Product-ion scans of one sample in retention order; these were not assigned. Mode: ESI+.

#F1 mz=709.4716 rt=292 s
ABUNDANT | 709.470
LESS ABUNDANT | 707.404
LOW ABUNDANCE | 89.060 134.108 151.114 184.074 223.115 227.127 229.153 286.133 335.195 345.181 377.214 379.215 387.203 393.221 398.091 465.294 503.293 520.350 607.330 673.395 680.345 690.430 706.359 706.394 706.452 707.320

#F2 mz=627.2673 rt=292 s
ABUNDANT | 245.073 624.038 627.272
LESS ABUNDANT | 123.038 125.095 161.099 209.114 213.114 227.129 228.133 231.057 249.067 263.078 383.205 401.232 439.167 440.164 453.183 454.173 459.183 606.316 622.033 623.029 624.307 624.425 625.323
LOW ABUNDANCE | 153.091 251.160

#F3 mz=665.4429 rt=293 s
ABUNDANT | 665.443
LESS ABUNDANT | 663.418
LOW ABUNDANCE | 147.049 159.079 167.079 171.101 189.111 208.059 213.115 227.138 228.137 245.080 251.167 267.119 349.176 378.213 411.157 445.277 493.251 547.274 611.346 627.377 645.400 649.327 650.365 662.386 663.305 663.366

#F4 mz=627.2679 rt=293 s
ABUNDANT | 227.128 624.034 625.311 625.352 627.267
LESS ABUNDANT | 155.098 161.102 213.110 227.060 231.050 245.070 259.173 263.083 301.091 401.149 423.232 439.159 440.167 453.190 457.193 542.011 592.362 609.376 612.355 623.424 624.311 624.441 625.040

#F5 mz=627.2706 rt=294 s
ABUNDANT | 624.033 627.267
LESS ABUNDANT | 213.104 227.128 401.150 439.167 453.176 457.174 623.031 624.309 624.367 625.042 625.314 625.351
LOW ABUNDANCE | 125.095 213.045 227.058 237.144 245.070 245.142 245.938 249.067 263.079 471.192 593.359 623.441 624.087 625.398

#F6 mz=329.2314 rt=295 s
ABUNDANT | 329.230
LESS ABUNDANT | 95.087 295.223
LOW ABUNDANCE | 95.017 109.097 119.083 121.037 125.102 140.107 145.066 147.119 154.124 155.115 158.094 159.078 163.093 163.149 171.095 184.147 185.044 245.128 253.166 265.217 286.146 293.182 314.213 319.109 327.255

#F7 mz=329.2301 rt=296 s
ABUNDANT | 329.231
LESS ABUNDANT | 123.117 165.128 293.212
LOW ABUNDANCE | 79.053 93.071 95.046 114.099 133.100 141.090 147.032 148.120 171.103 179.057 197.084 209.081 216.159 221.152 232.118 238.143 242.111 258.139 280.224 285.176 295.232 302.713 309.282 327.196

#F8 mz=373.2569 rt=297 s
ABUNDANT | 373.259
LOW ABUNDANCE | 119.085 135.115 143.046 147.089 149.082 161.103 165.070 201.148 203.111 206.116 209.081 225.081 225.130 235.092 257.106 263.092 285.152 296.955 309.161 319.174 322.199 327.262 330.678 357.226 371.172 371.213 371.277

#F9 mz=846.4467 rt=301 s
ABUNDANT | 119.084 415.213 437.194
LESS ABUNDANT | 135.078 416.214 432.235 433.249 438.196 843.457
LOW ABUNDANCE | 151.097 209.153 246.121 281.129 283.152 305.171 311.137 409.208 431.240 449.227 467.562 541.341 561.345 619.908 699.936 842.522 842.559 844.414 844.517

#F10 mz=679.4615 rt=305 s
ABUNDANT | 679.461
LOW ABUNDANCE | 136.082 151.083 159.116 184.071 189.111 227.128 277.158 311.216 312.233 336.190 337.233 397.232 415.235 435.202 463.309 621.422 623.335 641.289 641.367 642.367 660.388 675.513 676.422 676.519 677.324 677.376 677.427

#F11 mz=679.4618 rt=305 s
ABUNDANT | 679.461
LOW ABUNDANCE | 184.073 189.110 191.109 209.127 213.151 227.130 237.148 245.139 246.147 267.121 397.237 411.257 415.231 453.257 471.235 471.262 493.232 519.318 623.334 641.353 645.337 676.382 676.502 677.318 677.390 677.460 677.510

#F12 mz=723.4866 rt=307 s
ABUNDANT | 723.488
LOW ABUNDANCE | 99.082 123.079 149.094 171.100 172.126 181.121 184.071 229.115 255.168 275.205 290.214 311.206 317.212 333.209 354.182 363.179 409.276 411.204 433.294 472.698 508.355 532.344 565.275 720.404 720.539 721.388 721.481

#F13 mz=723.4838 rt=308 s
ABUNDANT | 723.484
LOW ABUNDANCE | 167.062 175.141 184.071 189.107 191.110 209.117 227.115 227.131 275.200 290.212 301.174 311.142 321.206 336.235 421.229 447.295 465.166 509.293 523.357 553.300 703.454 720.416 720.526 721.342 721.424 721.469 721.608

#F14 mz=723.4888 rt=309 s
ABUNDANT | 723.488
LOW ABUNDANCE | 122.111 143.117 153.091 155.105 167.193 181.090 184.071 203.111 227.126 275.201 290.212 291.211 308.227 328.223 351.206 407.240 409.203 415.225 416.230 480.673 689.419 703.419 705.418 708.439 720.412 721.401 721.463

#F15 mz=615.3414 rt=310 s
ABUNDANT | 227.128 409.222 427.232 579.317 581.337 597.325 612.345 612.392 613.356
LESS ABUNDANT | 93.070 169.103 171.103 182.972 183.104 189.111 210.924 239.129 245.936 369.224 412.247 415.251 428.230 563.360 577.347 580.307 598.328 599.343 611.322

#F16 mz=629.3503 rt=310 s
ABUNDANT | 387.237 611.346 626.328 627.331
LESS ABUNDANT | 121.064 125.096 187.114 189.110 211.095 227.132 228.136 239.126 261.166 307.211 315.677 369.227 439.235 441.248 458.262 469.239 485.263 593.341 595.342 612.360 613.308 613.357 627.256 629.341

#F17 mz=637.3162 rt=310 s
ABUNDANT | 635.376 637.313
LESS ABUNDANT | 111.113 123.083 133.100 149.099 167.106 175.116 189.133 209.083 227.132 227.164 258.132 294.161 321.181 327.190 348.191 363.219 437.225 439.320 449.212 475.250 486.762 497.234 619.404 621.329 634.354 635.328

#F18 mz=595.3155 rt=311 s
ABUNDANT | 595.310
LESS ABUNDANT | 407.206 592.368 593.291 593.332
LOW ABUNDANCE | 111.082 167.110 193.127 227.131 259.203 275.206 279.167 283.157 293.216 327.202 387.218 390.235 408.207 409.255 434.324 440.181 548.412 559.370 563.352 579.379 581.336 592.313 593.390

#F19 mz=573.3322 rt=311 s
ABUNDANT | 227.128
LESS ABUNDANT | 107.084 109.103 125.096 131.091 141.091 171.103 189.106 205.124 213.112 353.220 383.200 385.222 397.224 398.216 401.216 415.236 535.284 535.330 537.294 539.311 539.353 539.379 555.318 555.367 570.323 570.399 571.345

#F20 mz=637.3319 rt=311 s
ABUNDANT | 634.352 635.316 635.366
LESS ABUNDANT | 133.100 189.116 197.076 209.089 211.103 213.112 227.130 249.149 311.229 331.193 335.214 355.215 369.224 437.212 449.212 472.203 488.291 583.324 598.383 599.351 605.325 623.397 634.306 634.390 635.437

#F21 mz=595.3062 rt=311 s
ABUNDANT | 595.308
LESS ABUNDANT | 592.366 593.325 593.372
LOW ABUNDANCE | 119.086 125.097 140.115 165.091 184.072 225.155 227.127 229.084 234.158 248.158 261.151 280.150 285.021 309.165 335.224 377.217 416.236 519.295 552.374 557.336 561.381 575.273 579.240 592.296

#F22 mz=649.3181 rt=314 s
ABUNDANT | 649.318
LESS ABUNDANT | 335.164 647.388
LOW ABUNDANCE | 125.095 141.087 163.113 169.100 187.117 228.135 235.097 251.124 306.224 335.219 336.171 338.164 339.245 353.182 377.157 397.224 453.247 475.234 589.397 593.396 611.352 613.449 629.355 646.431 647.315

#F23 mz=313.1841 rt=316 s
ABUNDANT | 91.052 99.114 293.210
LESS ABUNDANT | 85.100 105.070 111.115 125.096 131.072 141.130 147.120 163.104 181.051 186.030 188.124 194.176 199.140 203.060 214.144 221.209 225.045 235.185 245.076 252.170 259.210 275.202 277.233 282.112 295.222

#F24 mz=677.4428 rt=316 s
ABUNDANT | 677.441
LESS ABUNDANT | 675.350
LOW ABUNDANCE | 124.996 125.095 177.092 181.120 184.072 215.124 227.129 241.146 242.111 245.144 348.178 383.205 397.223 412.218 415.235 469.235 469.335 499.226 541.370 561.302 599.355 649.015 657.425 674.441 675.437 675.483

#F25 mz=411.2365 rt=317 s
ABUNDANT | 411.234
LESS ABUNDANT | 135.080 159.115 245.167 393.348 405.165 406.163 409.297 409.348
LOW ABUNDANCE | 80.054 97.064 105.068 135.117 145.101 149.132 164.144 165.128 168.064 179.067 220.204 225.126 227.131 277.184 281.082 283.192 335.218 338.222 388.149

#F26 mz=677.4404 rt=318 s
ABUNDANT | 677.445
LESS ABUNDANT | 184.076
LOW ABUNDANCE | 126.125 139.076 181.122 192.130 193.090 227.128 228.127 254.164 266.130 285.010 335.227 405.157 415.227 433.234 470.298 485.332 486.288 487.253 621.367 645.380 657.362 657.467 662.416 674.413 675.398 675.432

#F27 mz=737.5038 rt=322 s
ABUNDANT | 737.503
LOW ABUNDANCE | 89.059 91.055 117.091 119.095 133.107 135.084 169.093 184.076 189.113 195.116 201.128 234.182 253.146 289.161 388.217 426.319 445.214 458.253 469.225 541.336 582.351 701.388 721.403 734.415 734.447 735.400 735.458

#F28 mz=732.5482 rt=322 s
ABUNDANT | 117.089 175.134 732.555
LESS ABUNDANT | 125.097 131.068 135.116 176.135 184.075 203.144 227.128 232.158 233.173 247.093 247.153 293.209 295.197 313.205 365.202 387.208 410.730 411.229 417.229 715.415 715.527 729.387 729.434 730.297 730.436

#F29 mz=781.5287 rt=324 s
ABUNDANT | 781.528
LOW ABUNDANCE | 124.086 157.137 184.075 186.136 227.125 267.162 290.173 291.205 347.189 359.218 372.159 380.138 425.214 437.252 453.204 477.264 545.365 581.336 585.079 588.307 593.321 707.406 777.424 777.559 778.564 779.416 779.523

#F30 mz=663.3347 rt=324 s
ABUNDANT | 663.335
LESS ABUNDANT | 661.392
LOW ABUNDANCE | 121.102 125.093 163.153 184.077 205.123 209.121 216.077 228.132 244.056 245.148 249.110 260.168 309.163 339.250 349.169 355.156 373.221 413.274 416.234 437.207 455.255 475.229 509.316 581.357 625.338 625.409

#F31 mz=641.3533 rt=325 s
ABUNDANT | 227.127 415.233 453.249 623.345
LESS ABUNDANT | 171.108 183.112 189.115 209.121 228.131 327.196 331.189 345.212 397.215 398.230 454.249 576.882 624.340 638.354 639.332
LOW ABUNDANCE | 193.117 249.069 251.163 283.163 313.182 328.197 433.218 483.320 641.344

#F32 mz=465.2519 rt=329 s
ABUNDANT | 385.293
LESS ABUNDANT | 386.299 419.178 442.195
LOW ABUNDANCE | 99.076 135.112 155.104 159.116 161.136 197.168 203.142 207.142 277.009 283.176 307.196 393.099 401.167 405.322 428.332 435.150 437.188 440.167 445.278 446.290 458.161 460.169 462.364 463.303

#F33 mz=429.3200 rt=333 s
ABUNDANT | 429.320
LESS ABUNDANT | 81.070 99.046 131.975 175.147 287.208 307.242 409.345 411.293 423.181 427.306
LOW ABUNDANCE | 98.989 99.082 117.108 127.112 149.143 158.059 163.113 173.142 174.143 179.136 201.150 255.177 294.221 302.162 329.096 412.231 414.262

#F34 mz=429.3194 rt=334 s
ABUNDANT | 429.318
LESS ABUNDANT | 175.132 427.296
LOW ABUNDANCE | 81.031 99.081 117.091 123.116 130.104 141.130 143.096 179.085 197.112 213.129 223.147 233.177 243.115 244.185 245.150 251.167 270.200 283.258 319.037 327.172 329.102 409.288 409.358 411.331 427.346

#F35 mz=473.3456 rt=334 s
ABUNDANT | 473.344
LESS ABUNDANT | 117.092 173.131 453.334 455.322 471.319 471.352
LOW ABUNDANCE | 105.071 108.090 119.084 137.109 137.133 151.115 153.096 167.118 185.117 217.156 219.225 233.152 234.149 256.164 261.150 269.183 327.232 355.228 435.315 456.297 470.343

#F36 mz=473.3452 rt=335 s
ABUNDANT | 473.341
LESS ABUNDANT | 117.092 471.341
LOW ABUNDANCE | 81.068 95.085 105.067 107.088 109.099 121.106 137.104 161.130 175.130 187.108 189.119 227.139 227.191 229.155 233.173 249.176 267.171 267.193 269.190 293.211 441.339 454.338 457.311 470.341 471.292

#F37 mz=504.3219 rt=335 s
ABUNDANT | 407.337 429.316
LESS ABUNDANT | 89.058 133.087 363.305 408.339 424.365 457.174 502.325
LOW ABUNDANCE | 106.049 107.085 111.118 159.116 163.113 175.133 181.135 204.155 279.143 315.237 425.364 438.321 440.165 458.172 459.169 469.318 484.327 485.281 501.317

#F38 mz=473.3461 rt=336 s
ABUNDANT | 473.350
LESS ABUNDANT | 109.100 117.093 121.099 133.099 149.132 453.316 455.310 457.300 471.341
LOW ABUNDANCE | 89.059 113.095 125.100 166.121 177.170 187.153 203.182 215.145 233.173 235.163 254.150 315.235 316.249 341.298 393.298 439.312 441.334 455.240

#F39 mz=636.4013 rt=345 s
ABUNDANT | 556.440 557.447 561.399
LESS ABUNDANT | 89.059 133.085 295.225 454.355 539.412 577.385 633.381 634.414
LOW ABUNDANCE | 113.100 177.112 189.113 191.155 205.123 209.132 213.219 293.206 371.233 372.233 474.345 481.789 495.390 535.303 540.421 558.436 562.398

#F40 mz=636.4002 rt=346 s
ABUNDANT | 556.441 561.396
LESS ABUNDANT | 133.087 539.410 557.447 633.362
LOW ABUNDANCE | 89.061 117.090 127.147 169.198 177.110 183.115 188.089 195.102 197.130 199.145 267.137 293.206 371.228 455.348 474.330 489.260 497.257 540.416 558.459 623.401 634.195 636.400

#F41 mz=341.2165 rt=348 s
ABUNDANT | 341.216
LESS ABUNDANT | 85.102 91.051 119.083 123.117 127.152 159.014 171.013 185.030 213.056 317.178 321.228
LOW ABUNDANCE | 133.092 137.014 151.133 161.144 163.069 186.029 199.046 199.106 212.067 233.136 275.209 282.201 285.165 289.144 314.117 339.654

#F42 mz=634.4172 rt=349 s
ABUNDANT | 154.086 454.353 455.357 556.439
LESS ABUNDANT | 142.086 177.111 436.339 456.357 472.360 473.366 539.408 557.446 616.404
LOW ABUNDANCE | 89.061 135.118 139.085 143.091 155.088 163.108 172.099 228.139 293.206 295.228 424.336 437.346 613.918 617.416 631.343

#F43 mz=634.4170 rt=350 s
ABUNDANT | 154.087 454.354 455.357
LESS ABUNDANT | 142.086 472.362 556.445 616.403
LOW ABUNDANCE | 89.061 125.095 155.087 172.097 227.129 265.168 293.216 307.224 311.236 424.344 436.344 456.366 473.362 474.378 553.361 557.441 617.345 617.399 618.408 631.431 632.435

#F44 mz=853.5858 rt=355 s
ABUNDANT | 853.585
LOW ABUNDANCE | 126.055 133.099 149.135 175.139 184.075 223.096 229.152 293.215 311.154 378.141 381.196 387.258 433.208 465.318 489.228 510.346 558.264 573.359 669.437 770.997 835.240 849.637 850.532 850.617 851.467 851.513 851.621

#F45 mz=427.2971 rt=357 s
ABUNDANT | 117.090 157.101 215.149 389.256 409.311 425.345
LESS ABUNDANT | 81.032 133.084 141.069 149.141 153.089 166.127 173.130 175.130 186.124 189.164 233.177 244.168 251.173 291.218 313.206 331.210 385.179 389.341 391.288 392.297 409.280 411.330

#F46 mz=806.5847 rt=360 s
ABUNDANT | 806.585
LESS ABUNDANT | 133.087 177.111
LOW ABUNDANCE | 85.102 87.042 89.058 135.082 141.162 169.104 227.126 239.162 265.156 289.188 343.210 459.253 465.299 483.300 504.340 514.339 553.286 563.289 631.379 700.447 771.450 789.556 790.558 803.469 804.462

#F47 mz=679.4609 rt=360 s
ABUNDANT | 679.462
LOW ABUNDANCE | 184.074 243.154 323.200 336.188 337.211 341.212 365.207 385.170 471.357 659.432 675.517 676.384 676.510 677.409 677.481

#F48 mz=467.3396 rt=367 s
ABUNDANT | 117.090 175.136 227.199
LESS ABUNDANT | 81.068 99.080 101.079 103.076 108.087 115.068 118.093 137.105 141.163 159.121 187.114 188.141 193.122 195.125 197.150 201.132 217.161 228.207 233.173 277.198 451.323 464.299 464.807 465.223 465.327

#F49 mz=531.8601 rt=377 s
ABUNDANT | 89.060 133.085 177.114 523.347 531.866
LESS ABUNDANT | 80.053 85.103 117.091 124.080 166.092 169.198 188.105 210.117 221.141 232.132 254.144 265.163 276.157 316.223 338.235 403.229 435.368 439.249 520.874 521.374 523.843 529.324 529.373

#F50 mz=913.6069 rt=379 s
ABUNDANT | 913.607
LOW ABUNDANCE | 133.086 177.111 892.618 909.626 909.741 910.621 911.484 911.621

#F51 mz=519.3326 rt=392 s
ABUNDANT | 517.372
LESS ABUNDANT | 519.332
LOW ABUNDANCE | 85.100 133.083 516.318
